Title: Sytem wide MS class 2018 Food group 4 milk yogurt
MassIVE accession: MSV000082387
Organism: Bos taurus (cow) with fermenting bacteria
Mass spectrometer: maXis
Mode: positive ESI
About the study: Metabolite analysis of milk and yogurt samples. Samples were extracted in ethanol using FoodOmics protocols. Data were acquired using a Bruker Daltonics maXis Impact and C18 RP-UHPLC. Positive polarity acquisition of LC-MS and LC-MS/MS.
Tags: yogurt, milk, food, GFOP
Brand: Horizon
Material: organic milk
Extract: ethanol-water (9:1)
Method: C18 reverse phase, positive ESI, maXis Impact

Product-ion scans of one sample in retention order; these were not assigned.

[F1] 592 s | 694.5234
184.0741=56,465.3137=60,514.4634=55,694.5243=999

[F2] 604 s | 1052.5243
745.6331=167,746.6216=41,884.6078=999,885.6113=408,886.6061=147

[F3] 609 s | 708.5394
184.0759=94,708.5403=999

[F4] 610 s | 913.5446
305.9814=154,467.4049=50,489.3892=64,745.6309=999,746.6323=614,747.6309=120,771.6443=313,772.6481=118,853.7299=74,854.7302=43
910.5319=66,910.6388=130,911.6221=172

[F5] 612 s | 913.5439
305.9801=144,467.4020=44,745.6310=999,746.6357=577,747.6420=150,771.6466=297,772.6478=145,773.6592=84,853.7327=65,854.7183=40
910.5349=40,910.6168=138,911.5413=72,911.6075=47

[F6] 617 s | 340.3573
88.0752=94,124.9983=55,184.0729=303,236.2382=146,340.3575=999

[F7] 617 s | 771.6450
184.0722=534,283.9935=38,467.4134=86,468.4017=39,489.3927=58,515.4063=44,771.6447=999

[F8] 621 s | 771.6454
184.0733=476,467.4076=92,487.3770=51,489.3882=54,493.3528=62,578.5325=54,633.5756=66,771.6481=999

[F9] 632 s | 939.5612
216.0004=81,489.3847=51,545.3895=42,745.6361=58,771.6478=999,772.6483=686,773.6603=139,797.6517=69,881.7642=50

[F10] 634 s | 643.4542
317.2096=139,319.2241=138,327.2507=169,445.2862=54,507.3685=54,527.3710=99,528.3931=54,555.4025=70,643.4567=999

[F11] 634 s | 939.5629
173.9863=41,215.9980=35,515.4042=52,746.6376=50,771.6503=999,772.6526=509,773.6530=141,881.7551=41

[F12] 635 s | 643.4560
317.2079=115,319.2243=50,327.2498=100,443.2812=57,507.3674=71,527.3738=61,529.3757=46,556.3947=45,572.3997=48,641.4330=48
643.4543=999
